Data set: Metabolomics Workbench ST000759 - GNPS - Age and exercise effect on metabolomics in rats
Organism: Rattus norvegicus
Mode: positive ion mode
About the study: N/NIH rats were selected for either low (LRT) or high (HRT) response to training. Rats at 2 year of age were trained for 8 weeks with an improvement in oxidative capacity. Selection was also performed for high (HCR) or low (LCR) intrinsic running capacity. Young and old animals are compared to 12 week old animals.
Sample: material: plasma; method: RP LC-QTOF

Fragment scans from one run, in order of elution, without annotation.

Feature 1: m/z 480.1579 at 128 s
# Tall [> 20 %]
207.0330,223.0638,281.0521,297.0828,355.0702,371.1008,445.1188,463.1304
# Medium [5–20 %]
267.0000,480.1559

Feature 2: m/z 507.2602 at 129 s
# Tall [> 20 %]
322.0307,377.0911,378.0953,434.1580,490.2210
# Medium [5–20 %]
147.0202,321.0292,433.1543

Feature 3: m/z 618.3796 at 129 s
# Tall [> 20 %]
88.1137,618.3772
# Short [≤ 5 %]
531.2744

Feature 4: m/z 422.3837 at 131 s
# Tall [> 20 %]
422.3812
# Medium [5–20 %]
149.0239,195.1218,362.2255,377.3289,404.3583,405.2618
# Short [≤ 5 %]
327.0358,387.3058,405.3458

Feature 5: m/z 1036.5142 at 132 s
# Tall [> 20 %]
531.2753,548.3009,1036.5070
# Medium [5–20 %]
397.1993,546.3493
# Short [≤ 5 %]
263.1282,547.2646,562.3515

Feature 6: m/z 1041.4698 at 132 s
# Tall [> 20 %]
553.2545,1041.4698
# Medium [5–20 %]
511.3614

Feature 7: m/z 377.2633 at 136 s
# Tall [> 20 %]
256.9656,377.2676
# Short [≤ 5 %]
317.0233,317.1855

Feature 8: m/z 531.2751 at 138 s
# Tall [> 20 %]
119.0859,531.2747
# Medium [5–20 %]
133.0650,263.1276,397.2018,411.1807,472.3087
# Short [≤ 5 %]
235.1471,307.1161,471.3062

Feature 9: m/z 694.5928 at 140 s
# Tall [> 20 %]
579.5350,694.5984
# Medium [5–20 %]
100.1132,184.0738,634.4445
# Short [≤ 5 %]
279.2392,525.3707,546.3503,577.4902,634.4663

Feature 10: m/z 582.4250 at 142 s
# Tall [> 20 %]
524.3723
# Medium [5–20 %]
184.0736,506.3610,582.4263

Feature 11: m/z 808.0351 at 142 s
# Tall [> 20 %]
487.2838,546.3528,808.0336

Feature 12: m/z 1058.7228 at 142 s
# Tall [> 20 %]
1058.7216
# Medium [5–20 %]
1047.7378
# Short [≤ 5 %]
487.2774,506.3615,524.3699,546.3512,797.0234,1055.3260

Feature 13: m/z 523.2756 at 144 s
# Tall [> 20 %]
403.2115,523.2703
# Medium [5–20 %]
59.0622,184.0707,331.1494,463.2215,505.3444,505.4201,505.4421,506.3559

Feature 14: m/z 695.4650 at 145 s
# Tall [> 20 %]
554.3351,695.4644
# Medium [5–20 %]
59.0635,104.1079,580.5420,605.1907,635.4565
# Short [≤ 5 %]
100.1140,562.3138

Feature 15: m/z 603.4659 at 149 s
# Tall [> 20 %]
321.2099
# Medium [5–20 %]
323.2715,433.1563,434.1572,483.1597
# Short [≤ 5 %]
567.3975

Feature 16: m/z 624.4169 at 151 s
# Tall [> 20 %]
624.4099
# Medium [5–20 %]
59.0629,184.0745,525.3653,562.3165,607.4489
# Short [≤ 5 %]
564.1504,589.2226,589.4796,607.2174

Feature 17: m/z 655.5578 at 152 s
# Tall [> 20 %]
582.2467,638.3085
# Medium [5–20 %]
526.1852,581.2449
# Short [≤ 5 %]
525.1816

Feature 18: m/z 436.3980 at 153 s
# Tall [> 20 %]
149.0181,167.0343,195.1234,391.3449
# Medium [5–20 %]
149.0238,239.1427,250.1487,293.1858,353.1704,391.2849

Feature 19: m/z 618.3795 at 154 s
# Tall [> 20 %]
88.1138,618.3795
# Medium [5–20 %]
531.2725
# Short [≤ 5 %]
119.0855,337.2358,338.2382,339.2491,340.2534

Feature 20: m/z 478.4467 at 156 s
# Tall [> 20 %]
88.1136,478.4487
# Medium [5–20 %]
418.1880
# Short [≤ 5 %]
355.0673,443.3682,460.3835

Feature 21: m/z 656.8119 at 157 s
# Tall [> 20 %]
581.2399,583.2480,637.3045,639.3110,656.8093
# Medium [5–20 %]
525.1796,527.1886,582.2453,654.3325

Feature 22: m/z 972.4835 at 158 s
# Tall [> 20 %]
637.3052,654.3324,972.4838
# Medium [5–20 %]
581.2435

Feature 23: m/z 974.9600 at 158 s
# Tall [> 20 %]
637.3059,659.2880,974.9568
# Medium [5–20 %]
581.2431,638.3090,639.3085,654.3282
# Short [≤ 5 %]
966.4470

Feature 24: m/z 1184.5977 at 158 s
# Tall [> 20 %]
531.2751,1184.6008
# Medium [5–20 %]
397.2028,548.3016,637.3043

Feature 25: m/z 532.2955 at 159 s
# Tall [> 20 %]
119.0864,120.0891
# Medium [5–20 %]
133.0650,134.0672,263.1272,264.1276,307.1176,397.2012,398.2031,412.1848

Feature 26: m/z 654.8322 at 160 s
# Tall [> 20 %]
581.2440,637.3063,638.3121
# Medium [5–20 %]
337.0253,525.1819,582.2486
# Short [≤ 5 %]
393.0879

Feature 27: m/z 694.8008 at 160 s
# Tall [> 20 %]
579.5355,581.2480,637.3062,686.2894,694.8053
# Medium [5–20 %]
59.0632,100.1145,525.1766,656.2763,656.3057

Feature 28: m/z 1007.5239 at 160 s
# Tall [> 20 %]
637.3076,654.3339,724.4125,1007.5272
# Medium [5–20 %]
369.2998,370.3018,371.3074,581.2422,947.5112

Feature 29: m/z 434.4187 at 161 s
# Tall [> 20 %]
88.1134
# Short [≤ 5 %]
353.3201

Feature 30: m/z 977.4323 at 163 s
# Tall [> 20 %]
341.2632,659.2889,917.3259,977.4447
# Medium [5–20 %]
660.2879,915.2731,933.2499,946.4165,959.4482
# Short [≤ 5 %]
915.5698

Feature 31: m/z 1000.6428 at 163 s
# Tall [> 20 %]
151.0957,347.3170,364.3431,1000.6292
# Medium [5–20 %]
637.2967,724.4204
# Short [≤ 5 %]
659.2942

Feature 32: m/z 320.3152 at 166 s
# Tall [> 20 %]
89.0619,107.0710,303.2926,320.3199
# Medium [5–20 %]
200.0571

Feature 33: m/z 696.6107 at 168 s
# Tall [> 20 %]
696.6144
# Medium [5–20 %]
100.1135,309.2795,581.5488,636.4576,679.4968
# Short [≤ 5 %]
59.0623,281.2490,355.2130,356.2214

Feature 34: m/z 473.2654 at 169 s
# Tall [> 20 %]
59.0641,473.2634
# Medium [5–20 %]
413.2680
# Short [≤ 5 %]
83.0870,88.1126

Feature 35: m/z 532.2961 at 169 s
# Tall [> 20 %]
119.0858,120.0891,398.2038
# Medium [5–20 %]
133.0642,134.0687,263.1286,264.1314,307.1142,308.1205,412.1820

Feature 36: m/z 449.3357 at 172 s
# Tall [> 20 %]
59.0627
# Medium [5–20 %]
253.1359,328.9750,350.1821,362.2228,389.0219,403.3631,431.3590,431.3914
# Short [≤ 5 %]
389.3491

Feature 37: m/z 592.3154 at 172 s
# Tall [> 20 %]
377.0924,433.1550,557.4573,575.4678
# Medium [5–20 %]
279.2315,321.0295,475.3817,539.4473,557.1010,575.2877

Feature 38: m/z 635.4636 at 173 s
# Tall [> 20 %]
635.4608
# Medium [5–20 %]
355.2162,553.2567
# Short [≤ 5 %]
59.0638,97.0788,184.0700,337.2080,353.1969,531.2766,575.2259

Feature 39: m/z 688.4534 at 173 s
# Tall [> 20 %]
688.4551
# Medium [5–20 %]
184.0732,503.3052
# Short [≤ 5 %]
133.0862,177.1129,221.1363,554.2637,644.3442,671.3448,671.4976

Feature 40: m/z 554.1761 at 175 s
# Tall [> 20 %]
223.0640,266.9998,281.0517,355.0708,371.1021,554.1750
# Medium [5–20 %]
207.0324,297.0826,519.1401,537.1489

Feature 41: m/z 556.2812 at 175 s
# Tall [> 20 %]
355.0705,357.0688,371.1022,372.1022,373.1005,539.2563
# Medium [5–20 %]
223.0641,268.9973,283.0499,356.0715

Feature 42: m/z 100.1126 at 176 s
# Tall [> 20 %]
55.0574,83.0873,100.1141
# Short [≤ 5 %]
53.0425

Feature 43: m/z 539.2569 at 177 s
# Tall [> 20 %]
159.0793,539.2561
# Medium [5–20 %]
107.0490,175.0143,231.0733,269.0042,357.0684,371.1068,373.1022,483.1921

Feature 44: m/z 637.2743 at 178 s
# Tall [> 20 %]
100.1131,463.9945,526.0234,542.0508,581.2437
# Medium [5–20 %]
101.1162,385.9521,447.9730,462.9973,525.0179

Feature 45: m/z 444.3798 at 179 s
# Tall [> 20 %]
59.0629,444.3772
# Medium [5–20 %]
323.2222,324.2298,384.2570
# Short [≤ 5 %]
310.2080,315.1736,381.3751,409.3576,409.3761

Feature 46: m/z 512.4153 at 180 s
# Tall [> 20 %]
327.2022,512.4123
# Medium [5–20 %]
133.0861,177.1121,495.3941
# Short [≤ 5 %]
88.1106,89.0605,283.1771,477.2900

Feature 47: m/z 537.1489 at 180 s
# Tall [> 20 %]
266.9992,281.0484,355.0695,371.1014
# Medium [5–20 %]
207.0303,223.0625,403.2139
# Short [≤ 5 %]
269.1317

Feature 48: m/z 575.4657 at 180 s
# Tall [> 20 %]
433.1505,575.4662
# Medium [5–20 %]
377.0990,461.3672,557.4473
# Short [≤ 5 %]
335.1821,387.3620,515.3534,521.4321,539.4449

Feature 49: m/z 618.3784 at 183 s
# Tall [> 20 %]
88.1129,618.3760
# Medium [5–20 %]
531.2803
# Short [≤ 5 %]
88.0770,337.2385,411.1876,573.3187

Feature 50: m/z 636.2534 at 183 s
# Tall [> 20 %]
100.1119,446.9652,463.0020,525.0205,541.0471,636.2526
# Medium [5–20 %]
330.2457,384.9472,524.9446,541.0671

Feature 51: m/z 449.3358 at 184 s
# Tall [> 20 %]
59.0621,367.2841,389.2491,389.2706
# Medium [5–20 %]
104.9947,117.0105,243.0206,315.2326,329.2401

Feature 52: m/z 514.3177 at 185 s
# Tall [> 20 %]
135.0610,403.0323,419.0605,479.1038,514.3188
# Medium [5–20 %]
197.0742,329.0166,341.0235,387.0081,497.1107

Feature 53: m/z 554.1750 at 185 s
# Tall [> 20 %]
223.0637,266.9998,281.0509,355.0698,371.1021,554.1747
# Medium [5–20 %]
207.0324,420.1903,519.1431,537.1458

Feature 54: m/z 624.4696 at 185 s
# Tall [> 20 %]
165.0907,431.3889
# Medium [5–20 %]
607.4217

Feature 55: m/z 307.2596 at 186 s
# Tall [> 20 %]
98.9744,187.0283,224.1467,247.0924,271.2473,289.2653
# Medium [5–20 %]
88.1103,109.1034,136.0541,305.2328

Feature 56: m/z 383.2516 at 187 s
# Tall [> 20 %]
323.2269,383.2565

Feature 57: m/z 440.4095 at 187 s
# Tall [> 20 %]
339.2049,405.3691
# Medium [5–20 %]
100.1119,338.2068,422.3656,423.3928
# Short [≤ 5 %]
293.2515,367.2862,405.4149,423.2636

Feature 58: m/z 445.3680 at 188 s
# Tall [> 20 %]
324.2292,325.2301,445.3634
# Medium [5–20 %]
311.2226,323.2297,385.2480,427.3673
# Short [≤ 5 %]
100.1138,351.3064,427.2446

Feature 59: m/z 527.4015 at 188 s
# Tall [> 20 %]
527.4037
# Medium [5–20 %]
406.2289,407.2348,439.3103,467.3383,471.1727
# Short [≤ 5 %]
275.1081,393.1819,439.1462,467.3620

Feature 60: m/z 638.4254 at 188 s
# Tall [> 20 %]
582.2372,621.3084,638.4258
# Medium [5–20 %]
59.0634,526.1620,578.3881,593.3643,593.3810,603.4871
# Short [≤ 5 %]
526.1844

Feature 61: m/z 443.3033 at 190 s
# Tall [> 20 %]
323.2267
# Medium [5–20 %]
309.2101,383.2475

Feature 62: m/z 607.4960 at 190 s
# Tall [> 20 %]
323.2280,607.4957

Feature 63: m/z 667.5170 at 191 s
# Tall [> 20 %]
323.2258,607.4949,667.5193
# Medium [5–20 %]
309.2111
# Short [≤ 5 %]
341.2444,383.2478

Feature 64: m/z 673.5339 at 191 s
# Tall [> 20 %]
329.2431,673.5347
# Medium [5–20 %]
367.2806,389.2625,613.5029

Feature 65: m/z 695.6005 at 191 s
# Tall [> 20 %]
351.3086,695.5981
# Short [≤ 5 %]
580.5374

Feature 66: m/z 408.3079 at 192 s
# Tall [> 20 %]
149.0237,221.1734,250.1772,266.1730,362.3014,391.2841,408.3087
# Medium [5–20 %]
81.0199,167.0341,206.1528

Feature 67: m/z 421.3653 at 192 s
# Tall [> 20 %]
169.0263,421.3648
# Medium [5–20 %]
112.9997
# Short [≤ 5 %]
309.2123,313.0035,314.0006,321.1481,339.1502,403.3436

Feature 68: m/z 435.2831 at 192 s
# Tall [> 20 %]
435.2869
# Medium [5–20 %]
109.0035,127.0154,165.0309,382.3162,400.3309,417.3686,418.3419
# Short [≤ 5 %]
88.1126,354.3221

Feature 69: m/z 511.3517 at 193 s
# Tall [> 20 %]
59.0621,511.3485
# Medium [5–20 %]
184.0849,347.2332,451.2810
# Short [≤ 5 %]
88.1145,331.2148,368.2865,493.3601

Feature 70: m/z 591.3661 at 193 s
# Tall [> 20 %]
591.3641
# Short [≤ 5 %]
59.0644,436.1899,471.2546,487.2878,531.2677,533.3306,533.3480,533.3697,546.2834

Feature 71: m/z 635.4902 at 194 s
# Tall [> 20 %]
59.0632,329.2420,355.2160,575.4089,617.2646
# Medium [5–20 %]
250.1661,562.4050,572.3664,573.4019,575.3299

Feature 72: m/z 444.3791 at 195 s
# Tall [> 20 %]
59.0631,444.3796
# Medium [5–20 %]
324.2304
# Short [≤ 5 %]
310.2198,315.1768,323.2245,381.3741,384.2543,399.2512,427.3090

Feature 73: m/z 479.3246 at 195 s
# Tall [> 20 %]
59.0632,88.1141,89.1172,479.3235

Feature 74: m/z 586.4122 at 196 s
# Tall [> 20 %]
526.1832,569.3805,586.4102
# Medium [5–20 %]
119.0847,219.1745,289.2509,353.2168,466.2381,482.1934,528.3005

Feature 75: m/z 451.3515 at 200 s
# Tall [> 20 %]
59.0632,60.0822,88.1152,149.0246,364.2149,391.3036,409.2426,416.3562,433.3710,434.3766

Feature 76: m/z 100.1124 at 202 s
# Tall [> 20 %]
55.0574,83.0875,100.1144

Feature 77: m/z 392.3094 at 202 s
# Tall [> 20 %]
149.0238,150.0271
# Medium [5–20 %]
167.0340,168.0363,280.1623

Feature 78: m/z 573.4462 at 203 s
# Tall [> 20 %]
573.4479
# Medium [5–20 %]
459.3514,555.4422
# Short [≤ 5 %]
295.2281,423.3210,441.3260,441.3547,529.2736,537.4355,556.4409

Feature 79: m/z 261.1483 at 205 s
# Tall [> 20 %]
98.9759,99.9798,99.9890,148.1165,159.0326,244.1526
# Medium [5–20 %]
98.9867,141.0493

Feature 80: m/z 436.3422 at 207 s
# Tall [> 20 %]
149.0233,391.2834,436.3401
# Medium [5–20 %]
167.0360,261.1459,279.1577
# Short [≤ 5 %]
113.1316

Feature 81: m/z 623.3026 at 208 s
# Tall [> 20 %]
623.2945
# Medium [5–20 %]
59.0643,563.2208
# Short [≤ 5 %]
100.1117,233.0721,347.3026,356.0995,399.1625,476.3170,526.9069

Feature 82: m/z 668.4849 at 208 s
# Tall [> 20 %]
569.3862,651.3233,651.3616
# Medium [5–20 %]
100.1086,102.1268,435.2523,608.2916

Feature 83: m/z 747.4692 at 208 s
# Tall [> 20 %]
506.1912,562.2570,618.3160,674.3796,747.4651
# Medium [5–20 %]
276.0962,438.2023,600.3056,730.4404,730.4576

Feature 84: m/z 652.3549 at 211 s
# Tall [> 20 %]
652.3504
# Medium [5–20 %]
88.1133
# Short [≤ 5 %]
184.0763,261.1085,261.1274,262.1042,413.2664,592.4291,599.5138,617.0628

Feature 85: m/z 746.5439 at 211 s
# Tall [> 20 %]
746.5397
# Medium [5–20 %]
177.0918,184.0747,413.2691,728.5251
# Short [≤ 5 %]
133.0651,356.3524,547.3022,729.3069,729.3351

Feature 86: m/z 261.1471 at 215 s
# Tall [> 20 %]
98.9775,140.9618,141.0027,159.0269,159.9707,200.9446,201.0220,201.1117
# Medium [5–20 %]
141.0405,261.1511

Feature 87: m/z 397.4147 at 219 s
# Tall [> 20 %]
88.1135,100.1125,155.0324,173.0419,285.1669,323.2254,337.2425,397.4159
# Medium [5–20 %]
83.0868,298.3120

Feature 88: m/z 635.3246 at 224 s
# Tall [> 20 %]
579.2631,635.3257
# Medium [5–20 %]
219.1746,467.1422,523.2024
# Short [≤ 5 %]
223.0505,241.1997,271.2030,279.1148,361.0910

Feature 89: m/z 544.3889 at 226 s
# Tall [> 20 %]
544.3899
# Medium [5–20 %]
88.1133,413.2695
# Short [≤ 5 %]
154.1197,167.9919,184.0741,227.0844,485.2604,509.3282,509.3753

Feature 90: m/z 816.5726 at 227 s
# Tall [> 20 %]
816.5719
# Medium [5–20 %]
184.0733,798.5606
# Short [≤ 5 %]
676.4529,716.4973

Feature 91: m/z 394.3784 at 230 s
# Tall [> 20 %]
59.0626,149.0247,150.0272,151.0280,152.0341,169.0401,195.1232,394.3778
# Medium [5–20 %]
377.3186,377.3343

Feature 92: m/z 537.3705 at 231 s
# Tall [> 20 %]
88.1145,281.0554,385.2961,403.3109,416.9663,537.3673
# Medium [5–20 %]
129.0529,135.0750,372.9372,479.2874

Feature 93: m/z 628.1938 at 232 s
# Tall [> 20 %]
223.0646,266.9995,281.0514,341.0193,355.0712,371.1025,445.1211,628.1960
# Medium [5–20 %]
207.0326,429.0894

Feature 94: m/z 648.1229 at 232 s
# Tall [> 20 %]
135.0620,475.0038,537.0178,553.0573,648.1222
# Medium [5–20 %]
184.0767,553.0848,613.0758,613.1005,631.1041

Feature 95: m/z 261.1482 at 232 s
# Tall [> 20 %]
98.9755,101.0060,140.0017,140.9576,141.0007,141.0350,159.0339,159.9956,160.0349,201.0574

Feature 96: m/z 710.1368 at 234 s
# Tall [> 20 %]
100.1126,135.0623,537.0199,599.0319,615.0630,710.1457
# Medium [5–20 %]
197.0782,650.1174,675.1054
# Short [≤ 5 %]
83.0864

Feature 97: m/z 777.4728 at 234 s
# Tall [> 20 %]
219.1747,648.3242,777.4789
# Medium [5–20 %]
179.1068,468.2133,524.2798,619.3919,704.3921,717.3657,742.1890

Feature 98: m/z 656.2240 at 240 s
# Tall [> 20 %]
656.2244
# Medium [5–20 %]
177.1275,266.1710,355.0753,597.4103,598.4253,639.3215
# Short [≤ 5 %]
571.3970,596.3879,639.1732

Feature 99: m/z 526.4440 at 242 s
# Tall [> 20 %]
88.1134,413.2659,526.4404
# Medium [5–20 %]
136.0474,327.1995,473.4353,491.1092,491.4465,509.1841,509.4037

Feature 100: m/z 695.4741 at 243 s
# Tall [> 20 %]
219.1743,580.5363,678.4470,695.4726
# Medium [5–20 %]
242.1122,678.4222,678.4642
# Short [≤ 5 %]
635.3553

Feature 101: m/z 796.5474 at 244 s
# Tall [> 20 %]
778.5360,796.5438
# Medium [5–20 %]
184.0734
# Short [≤ 5 %]
737.4742

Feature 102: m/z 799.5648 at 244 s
# Tall [> 20 %]
149.0234,391.2832,392.2878,781.5564
# Medium [5–20 %]
150.0262,167.0332,184.0731,279.1584,280.1634
# Short [≤ 5 %]
261.1492

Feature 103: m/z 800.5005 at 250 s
# Tall [> 20 %]
184.0730,391.2854,392.2864,393.2898,782.5675
# Medium [5–20 %]
149.0229,150.0271,279.1605
# Short [≤ 5 %]
167.0340

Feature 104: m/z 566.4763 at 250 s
# Tall [> 20 %]
88.1137,369.3517,566.4823
# Medium [5–20 %]
548.3725,549.4503
# Short [≤ 5 %]
177.1299,373.0795,479.3931,489.1201,505.2930

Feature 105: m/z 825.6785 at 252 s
# Tall [> 20 %]
541.3946,807.5729,808.6497,825.6805
# Medium [5–20 %]
175.1338,184.0740,233.1751,413.2657
# Short [≤ 5 %]
117.0910,291.2184

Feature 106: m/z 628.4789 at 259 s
# Tall [> 20 %]
177.0913,628.4776
# Medium [5–20 %]
415.2356,611.4297
# Short [≤ 5 %]
133.0647,355.0669,371.1042,445.1156,569.3516,611.1715

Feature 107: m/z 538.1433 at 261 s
# Tall [> 20 %]
207.0327,223.0638,281.0511,521.1195,538.1456
# Medium [5–20 %]
297.0823,299.0619,503.1076

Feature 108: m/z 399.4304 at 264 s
# Tall [> 20 %]
88.1131,199.0727,299.1623,339.3462,399.4319
# Medium [5–20 %]
312.3224,338.9828,381.3163
# Short [≤ 5 %]
338.3381

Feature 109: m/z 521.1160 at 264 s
# Tall [> 20 %]
207.0365,223.0630,281.0517,299.0612,521.1141
# Medium [5–20 %]
297.0825,414.9027,458.8841,459.0051,460.9256

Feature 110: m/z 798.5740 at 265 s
# Tall [> 20 %]
184.0733,391.2848,780.5540,798.5637
# Medium [5–20 %]
149.0236

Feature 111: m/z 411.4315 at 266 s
# Tall [> 20 %]
74.0982,88.1136,324.3281,411.4290
# Medium [5–20 %]
109.1031,149.0249,282.1795,312.3282,338.3411,394.2955

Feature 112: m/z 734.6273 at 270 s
# Tall [> 20 %]
397.2916,734.6261
# Medium [5–20 %]
285.1677

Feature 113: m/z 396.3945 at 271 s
# Tall [> 20 %]
59.0640,396.3951
# Medium [5–20 %]
338.3419

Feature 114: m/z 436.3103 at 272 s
# Tall [> 20 %]
149.0233,376.2908,391.2852,436.3105
# Medium [5–20 %]
167.0344,279.1603,374.2701,419.1631
# Short [≤ 5 %]
261.1466,419.3098

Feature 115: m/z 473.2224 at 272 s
# Tall [> 20 %]
417.1600,473.2221
# Medium [5–20 %]
147.0201,361.0970,413.2685
# Short [≤ 5 %]
305.0328

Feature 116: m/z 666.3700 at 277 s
# Tall [> 20 %]
621.3099,666.3679
# Medium [5–20 %]
509.1848,565.2434

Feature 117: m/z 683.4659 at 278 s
# Tall [> 20 %]
623.3170
# Medium [5–20 %]
510.1870,511.1902,566.2535,567.2541,622.3120,683.4608
# Short [≤ 5 %]
624.4296

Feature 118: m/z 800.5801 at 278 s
# Tall [> 20 %]
184.0730,782.5660,800.5764
